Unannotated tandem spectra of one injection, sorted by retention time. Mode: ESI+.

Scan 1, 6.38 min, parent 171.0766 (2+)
[181.696, 70]
[171.076, 10000]
[154.087, 88]
[153.065, 70]
[126.092, 73]
[125.107, 505]
[125.071, 3308]
[108.081, 92]
[97.077, 994]
[96.069, 2969]
[95.061, 831]
[89.071, 212]
[84.979, 69]
[81.045, 227]
[77.940, 76]
[74.716, 68]
[72.081, 77]
[72.045, 259]
[68.050, 73]
[58.932, 94]
[58.066, 444]

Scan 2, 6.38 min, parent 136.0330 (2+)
[119.036, 10000]
[109.051, 653]
[94.041, 1556]
[92.025, 915]
[67.030, 449]

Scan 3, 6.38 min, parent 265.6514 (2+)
[365.252, 2255]
[311.205, 991]
[196.137, 10000]
[195.636, 2019]
[183.130, 1289]
[175.114, 3892]
[168.107, 1473]
[163.115, 1371]
[162.113, 1643]
[142.091, 1420]
[105.071, 1152]
[95.086, 1406]
[93.071, 2059]
[91.055, 2659]
[88.040, 1025]
[86.033, 1409]
[85.029, 7534]
[81.071, 1605]
[79.055, 2286]
[67.055, 1111]
[60.082, 1819]
[58.996, 970]

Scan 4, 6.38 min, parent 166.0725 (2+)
[166.073, 10000]
[153.041, 673]
[152.860, 60]
[149.046, 798]
[135.030, 202]
[134.047, 52]
[128.046, 159]
[124.051, 268]
[121.051, 155]
[120.081, 156]
[110.036, 253]
[109.051, 198]
[107.873, 55]
[96.219, 54]
[85.065, 71]
[67.030, 75]

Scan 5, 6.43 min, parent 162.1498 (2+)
[116.107, 10000]
[102.056, 9941]
[84.045, 1488]
[74.061, 3655]
[74.024, 2693]
[58.066, 6138]
[56.050, 5122]

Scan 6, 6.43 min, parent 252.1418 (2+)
[338.232, 2086]
[300.362, 908]
[300.321, 945]
[284.185, 785]
[221.153, 715]
[182.628, 10000]
[168.613, 754]
[162.112, 1392]
[161.604, 4106]
[154.597, 1035]
[148.596, 1572]
[144.102, 845]
[105.001, 814]
[93.071, 939]
[91.055, 807]
[86.991, 864]
[85.029, 5425]
[81.071, 1914]
[79.055, 1046]
[60.082, 1471]
[58.996, 887]
[55.055, 446]

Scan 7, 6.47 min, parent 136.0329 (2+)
[119.036, 10000]
[109.051, 534]
[94.041, 1373]
[92.025, 991]
[67.030, 613]

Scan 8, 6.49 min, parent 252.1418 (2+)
[272.185, 536]
[221.153, 872]
[182.628, 10000]
[168.612, 972]
[162.112, 1543]
[161.604, 4966]
[154.597, 955]
[148.597, 1401]
[144.102, 598]
[105.071, 573]
[105.001, 1036]
[93.070, 1037]
[91.055, 884]
[88.040, 750]
[86.991, 573]
[85.029, 6016]
[81.071, 1783]
[79.055, 1173]
[67.055, 595]
[60.082, 1478]
[58.996, 761]
[55.055, 881]

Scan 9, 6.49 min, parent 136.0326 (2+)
[119.036, 10000]
[109.051, 520]
[94.041, 1374]
[92.025, 788]

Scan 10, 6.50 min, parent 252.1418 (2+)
[338.232, 1848]
[300.354, 858]
[284.187, 870]
[221.153, 673]
[182.628, 10000]
[168.612, 900]
[162.112, 1255]
[161.604, 3247]
[154.596, 795]
[148.597, 1639]
[105.001, 830]
[93.071, 1180]
[91.055, 658]
[88.040, 629]
[86.991, 580]
[85.029, 5347]
[81.071, 1646]
[79.055, 1097]
[67.055, 851]
[60.082, 1203]
[58.996, 681]
[55.055, 699]

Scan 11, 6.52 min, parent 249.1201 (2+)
[207.102, 236]
[136.062, 3003]
[119.036, 270]
[114.067, 10000]

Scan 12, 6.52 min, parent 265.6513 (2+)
[365.251, 1975]
[300.342, 2937]
[299.204, 652]
[196.138, 10000]
[195.636, 2004]
[183.130, 1196]
[175.114, 3501]
[174.612, 1127]
[168.106, 1345]
[163.114, 750]
[144.103, 654]
[141.589, 692]
[105.070, 1807]
[95.086, 662]
[93.071, 1501]
[91.055, 1846]
[86.032, 1439]
[85.029, 5342]
[81.071, 1189]
[79.055, 1466]
[67.055, 739]
[60.082, 1732]

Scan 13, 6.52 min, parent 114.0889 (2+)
[104.082, 785]
[86.072, 10000]
[72.045, 884]

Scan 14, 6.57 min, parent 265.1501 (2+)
[364.249, 2178]
[310.200, 981]
[258.170, 1111]
[195.636, 10000]
[182.628, 1969]
[174.612, 2581]
[167.604, 1204]
[162.112, 1600]
[161.605, 1226]
[160.596, 969]
[154.597, 961]
[141.589, 1343]
[105.070, 1438]
[95.086, 1148]
[93.070, 1851]
[91.055, 2050]
[88.040, 1147]
[85.029, 7710]
[81.071, 1169]
[79.055, 1528]
[67.055, 1083]
[60.082, 1796]

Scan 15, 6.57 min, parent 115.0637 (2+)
[87.076, 10000]
[87.069, 2634]
[86.072, 3196]
[73.049, 1411]

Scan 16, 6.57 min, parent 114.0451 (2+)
[104.082, 736]
[86.072, 10000]
[72.045, 1180]

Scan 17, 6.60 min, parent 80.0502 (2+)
[80.050, 10000]
[53.040, 188]

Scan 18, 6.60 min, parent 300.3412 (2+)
[308.779, 7177]
[295.928, 6983]
[255.690, 7392]
[217.471, 7198]
[181.294, 8206]
[131.556, 9046]
[109.495, 7856]
[107.867, 7614]
[96.216, 8999]
[93.454, 7507]
[89.065, 7103]
[88.974, 7796]
[81.371, 7695]
[81.242, 10000]
[77.964, 8300]
[77.949, 7540]
[77.833, 7211]
[77.809, 6835]
[77.752, 7675]
[77.721, 6710]
[71.421, 6714]
[70.689, 7272]

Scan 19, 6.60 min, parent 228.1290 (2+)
[115.070, 6943]
[114.067, 10000]

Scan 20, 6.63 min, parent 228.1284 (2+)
[115.071, 7520]
[114.067, 10000]

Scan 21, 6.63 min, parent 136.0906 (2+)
[119.036, 10000]
[109.052, 631]
[94.041, 1431]
[92.025, 894]

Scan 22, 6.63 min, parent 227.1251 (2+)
[114.067, 10000]

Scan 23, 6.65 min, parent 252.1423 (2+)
[338.232, 2021]
[284.186, 893]
[272.185, 575]
[221.155, 666]
[182.628, 10000]
[169.620, 751]
[168.613, 690]
[162.113, 1642]
[161.604, 4099]
[154.596, 1255]
[148.597, 1333]
[144.102, 723]
[105.001, 904]
[93.071, 1245]
[91.055, 710]
[86.991, 560]
[85.029, 5024]
[81.071, 1648]
[79.055, 1027]
[60.082, 1487]
[58.996, 724]
[55.055, 738]

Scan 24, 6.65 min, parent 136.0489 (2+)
[119.036, 10000]
[109.052, 598]
[94.041, 1813]
[92.025, 901]
[67.030, 481]

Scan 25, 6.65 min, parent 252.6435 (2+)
[339.238, 1649]
[300.361, 1664]
[300.317, 1171]
[183.130, 10000]
[182.628, 2001]
[162.106, 3540]
[161.605, 1630]
[155.099, 836]
[149.099, 1174]
[148.597, 662]
[105.071, 445]
[105.001, 916]
[93.071, 1078]
[86.991, 388]
[86.033, 889]
[85.029, 4924]
[81.071, 1584]
[79.055, 693]
[67.055, 840]
[60.082, 1300]
[58.996, 732]
[55.055, 399]

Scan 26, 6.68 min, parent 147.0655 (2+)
[147.066, 1039]
[132.278, 778]
[123.965, 1217]
[121.777, 720]
[101.080, 10000]
[100.077, 2529]
[94.878, 591]
[87.064, 1024]
[85.029, 5664]
[83.070, 1327]
[83.050, 816]
[82.666, 804]
[79.269, 652]
[79.112, 886]
[79.093, 648]
[79.088, 696]
[75.796, 587]
[75.045, 1074]
[73.030, 2328]
[64.410, 644]
[61.029, 970]
[57.035, 2744]

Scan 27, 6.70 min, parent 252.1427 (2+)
[338.233, 2269]
[300.342, 695]
[284.185, 656]
[221.154, 715]
[182.628, 10000]
[169.620, 652]
[168.612, 947]
[162.112, 1460]
[161.605, 4172]
[154.596, 817]
[148.596, 1349]
[144.102, 672]
[105.001, 787]
[93.071, 1198]
[91.055, 612]
[85.029, 5781]
[81.071, 1824]
[79.055, 1094]
[67.055, 629]
[60.082, 1383]
[58.996, 637]
[55.055, 753]

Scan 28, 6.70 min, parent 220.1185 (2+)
[220.118, 10000]
[202.107, 1721]
[184.097, 2454]
[174.113, 1914]
[156.102, 1747]
[138.091, 1037]
[130.050, 1840]
[101.060, 4954]
[100.076, 780]
[96.081, 325]
[94.066, 288]
[90.056, 1106]
[84.045, 1368]
[83.050, 806]
[82.066, 684]
[75.045, 402]
[74.061, 6509]
[73.085, 309]
[72.082, 635]
[57.034, 2191]
[56.050, 658]
[55.055, 489]

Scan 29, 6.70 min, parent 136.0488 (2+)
[119.036, 10000]
[109.051, 574]
[94.041, 1343]
[92.025, 896]
[67.030, 495]

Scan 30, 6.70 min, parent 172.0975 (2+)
[172.097, 10000]
[154.086, 2322]
[126.092, 7515]
[108.081, 3259]
[98.061, 1157]
[97.072, 732]
[96.070, 213]
[96.064, 187]
[85.051, 158]
[84.081, 429]
[83.073, 728]
[81.294, 164]
[81.071, 460]
[79.055, 173]
[77.917, 152]
[77.841, 175]
[77.799, 177]
[77.782, 154]
[68.050, 162]
[67.055, 244]

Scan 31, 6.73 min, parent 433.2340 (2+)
[433.237, 10000]
[300.367, 272]
[300.325, 573]
[298.201, 91]
[253.144, 1355]
[169.122, 315]
[151.113, 402]
[144.102, 481]
[130.086, 492]
[122.028, 299]
[85.377, 81]
[85.029, 3291]
[84.081, 226]
[81.731, 101]
[81.071, 196]
[79.055, 111]
[78.212, 91]
[70.066, 122]
[67.055, 277]
[60.082, 379]
[58.066, 93]
[57.034, 84]

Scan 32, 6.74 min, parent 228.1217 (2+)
[115.070, 7261]
[114.067, 10000]

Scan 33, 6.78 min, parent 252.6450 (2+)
[339.236, 1967]
[338.231, 550]
[300.350, 944]
[243.640, 576]
[183.130, 10000]
[182.628, 1802]
[163.115, 599]
[162.105, 3877]
[161.605, 1164]
[155.099, 794]
[149.098, 888]
[148.596, 798]
[105.001, 825]
[93.071, 838]
[91.055, 582]
[86.032, 967]
[85.029, 4978]
[81.071, 1345]
[79.055, 1022]
[60.082, 1299]
[58.996, 556]
[55.055, 603]

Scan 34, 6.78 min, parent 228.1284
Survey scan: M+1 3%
[115.070, 7168]
[114.067, 10000]

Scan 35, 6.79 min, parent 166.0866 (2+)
[149.046, 6769]
[142.061, 723]
[124.051, 4752]
[121.052, 385]
[120.081, 10000]
[107.024, 1190]
[103.055, 1514]
[96.056, 732]
[94.040, 373]
[79.030, 659]
[69.045, 632]
[67.030, 471]
[55.030, 517]

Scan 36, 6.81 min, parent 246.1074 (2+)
[246.109, 829]
[133.061, 243]
[114.067, 10000]
[86.097, 465]

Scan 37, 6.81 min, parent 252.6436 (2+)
[339.237, 1564]
[338.232, 535]
[285.189, 690]
[183.130, 10000]
[182.628, 1831]
[169.114, 785]
[163.116, 503]
[162.106, 2668]
[161.605, 1396]
[155.098, 751]
[149.098, 899]
[148.597, 639]
[105.001, 713]
[93.070, 1014]
[86.033, 864]
[85.029, 4172]
[81.071, 1237]
[79.055, 808]
[67.055, 544]
[60.082, 1087]
[58.996, 614]
[55.055, 641]

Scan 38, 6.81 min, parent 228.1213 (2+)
[115.070, 7197]
[114.067, 10000]

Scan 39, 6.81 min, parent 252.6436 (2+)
[339.235, 1661]
[338.232, 629]
[300.342, 2051]
[285.189, 629]
[183.130, 10000]
[182.628, 1705]
[170.122, 584]
[169.114, 618]
[162.105, 3091]
[161.604, 1310]
[155.098, 718]
[149.099, 1028]
[148.596, 863]
[105.001, 646]
[93.071, 789]
[88.040, 598]
[86.032, 890]
[85.029, 5229]
[81.071, 1672]
[79.055, 1040]
[60.082, 1423]
[58.996, 649]

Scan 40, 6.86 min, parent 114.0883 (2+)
[86.072, 10000]
[72.045, 1406]

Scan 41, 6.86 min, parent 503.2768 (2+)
[503.279, 10000]
[305.175, 281]
[203.143, 283]
[185.133, 311]
[161.132, 416]
[159.117, 96]
[157.050, 188]
[144.102, 335]
[130.086, 203]
[122.027, 117]
[119.086, 298]
[117.070, 101]
[105.070, 237]
[93.071, 252]
[91.055, 477]
[88.040, 218]
[85.029, 2646]
[84.081, 225]
[81.071, 250]
[79.055, 390]
[67.055, 107]
[60.082, 688]

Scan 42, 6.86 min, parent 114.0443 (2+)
[104.082, 687]
[86.072, 10000]
[72.045, 1397]

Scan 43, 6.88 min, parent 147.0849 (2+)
[147.084, 453]
[123.965, 637]
[101.080, 10000]
[100.076, 2109]
[87.064, 460]
[86.061, 210]
[85.029, 446]
[83.069, 1521]
[73.085, 281]
[72.082, 255]
[64.928, 218]

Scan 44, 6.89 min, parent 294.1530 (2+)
[300.323, 245]
[294.155, 1666]
[276.144, 10000]
[258.134, 3193]
[258.099, 252]
[248.150, 939]
[230.139, 2140]
[212.128, 267]
[210.113, 740]
[144.102, 500]
[132.102, 914]
[127.039, 207]
[114.067, 334]
[112.040, 255]
[97.029, 337]
[88.040, 594]
[87.032, 427]
[86.097, 757]
[85.029, 277]
[81.034, 291]
[69.071, 216]

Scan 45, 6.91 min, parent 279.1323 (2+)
[300.343, 356]
[279.134, 773]
[167.057, 414]
[166.073, 10000]
[149.046, 851]
[149.024, 285]
[136.076, 958]
[124.051, 601]
[116.071, 1029]
[114.067, 1476]
[91.055, 581]
[70.066, 349]

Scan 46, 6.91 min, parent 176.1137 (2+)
[176.113, 918]
[158.081, 5508]
[130.086, 10000]
[129.105, 9043]
[120.066, 3508]
[116.071, 1932]
[112.076, 4729]
[111.082, 1687]
[102.055, 6641]
[100.076, 549]
[86.061, 762]
[84.082, 779]
[84.045, 830]
[74.061, 2859]
[74.024, 3750]
[73.053, 663]
[72.082, 307]
[72.045, 407]
[70.066, 2192]
[68.050, 594]
[57.034, 999]
[56.050, 2202]

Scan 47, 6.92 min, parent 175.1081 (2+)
[175.108, 655]
[128.101, 1019]
[110.078, 257]
[72.082, 10000]
[69.071, 465]
[55.055, 1080]

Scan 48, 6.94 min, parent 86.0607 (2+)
[97.971, 51]
[96.219, 51]
[86.061, 10000]
[81.608, 53]
[81.568, 57]
[78.059, 67]
[77.908, 55]
[77.844, 58]
[71.637, 52]
[69.034, 671]
[58.931, 54]
[58.066, 64]
[56.047, 51]

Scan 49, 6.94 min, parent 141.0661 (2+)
[141.066, 5752]
[96.069, 708]
[95.061, 10000]
[68.050, 369]

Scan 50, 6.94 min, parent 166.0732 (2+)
[166.072, 1311]
[149.060, 212]
[149.046, 210]
[131.049, 334]
[120.081, 10000]
[103.055, 1774]
[93.071, 282]

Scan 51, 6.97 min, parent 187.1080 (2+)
[187.108, 3545]
[169.097, 313]
[146.081, 474]
[116.071, 10000]
[100.076, 1003]
[86.061, 255]
[70.066, 3213]

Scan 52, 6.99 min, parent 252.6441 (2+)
[339.235, 1741]
[300.326, 1118]
[285.189, 558]
[183.130, 10000]
[182.628, 1521]
[170.122, 636]
[169.114, 818]
[162.105, 2959]
[161.604, 1550]
[155.099, 802]
[149.098, 1251]
[148.596, 736]
[105.001, 763]
[93.070, 870]
[91.055, 762]
[86.032, 716]
[85.029, 5342]
[81.071, 1526]
[79.055, 924]
[60.082, 1245]
[58.996, 832]
[55.055, 583]

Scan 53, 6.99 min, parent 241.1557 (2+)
[241.155, 10000]
[197.092, 51]
[196.097, 59]
[98.097, 55]
[84.081, 646]
[70.066, 357]
[58.066, 1470]

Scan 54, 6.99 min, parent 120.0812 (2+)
[120.081, 10000]
[118.066, 76]
[105.045, 174]
[103.055, 3625]
[95.050, 269]
[93.071, 623]
[91.055, 555]
[77.039, 173]
[74.061, 78]
[53.039, 127]

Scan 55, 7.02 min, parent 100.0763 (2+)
[100.076, 10000]
[83.050, 418]
[82.066, 7959]
[80.050, 1663]
[72.082, 3989]
[67.043, 585]
[58.066, 284]
[57.058, 1908]
[57.034, 593]
[56.050, 2186]
[55.055, 985]

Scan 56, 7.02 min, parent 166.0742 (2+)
[166.072, 423]
[149.059, 221]
[131.049, 339]
[120.081, 10000]
[103.055, 1373]
[93.071, 237]

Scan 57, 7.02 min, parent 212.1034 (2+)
[168.114, 2268]
[168.069, 487]
[166.098, 10000]
[123.012, 992]
[111.056, 613]
[109.064, 1907]
[95.061, 4472]
[90.092, 1106]
[88.076, 639]
[86.060, 333]
[83.061, 2973]
[82.053, 939]
[81.045, 446]
[72.082, 1500]
[68.050, 725]
[58.066, 2570]

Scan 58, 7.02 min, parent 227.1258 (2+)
[116.071, 1021]
[114.067, 10000]
[84.045, 830]
[70.066, 581]

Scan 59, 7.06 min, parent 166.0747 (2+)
[166.072, 227]
[149.060, 238]
[131.050, 359]
[120.081, 10000]
[103.055, 1646]
[93.071, 287]

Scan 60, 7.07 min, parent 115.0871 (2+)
[115.087, 2537]
[97.077, 552]
[87.075, 575]
[87.069, 213]
[70.066, 10000]

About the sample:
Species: Homo sapiens
MS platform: Thermo Q Exactive HF hybrid Orbitrap
Study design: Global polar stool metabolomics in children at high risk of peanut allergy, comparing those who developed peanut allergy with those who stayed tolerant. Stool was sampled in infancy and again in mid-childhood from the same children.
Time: infancy
Material: feces
Clinical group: peanut allergic
Sample: allergic infant: Allergic infant; chromatography: HILIC; SeQuant ZIC-pHILIC (150 x 2.1 mm,5um)
Title: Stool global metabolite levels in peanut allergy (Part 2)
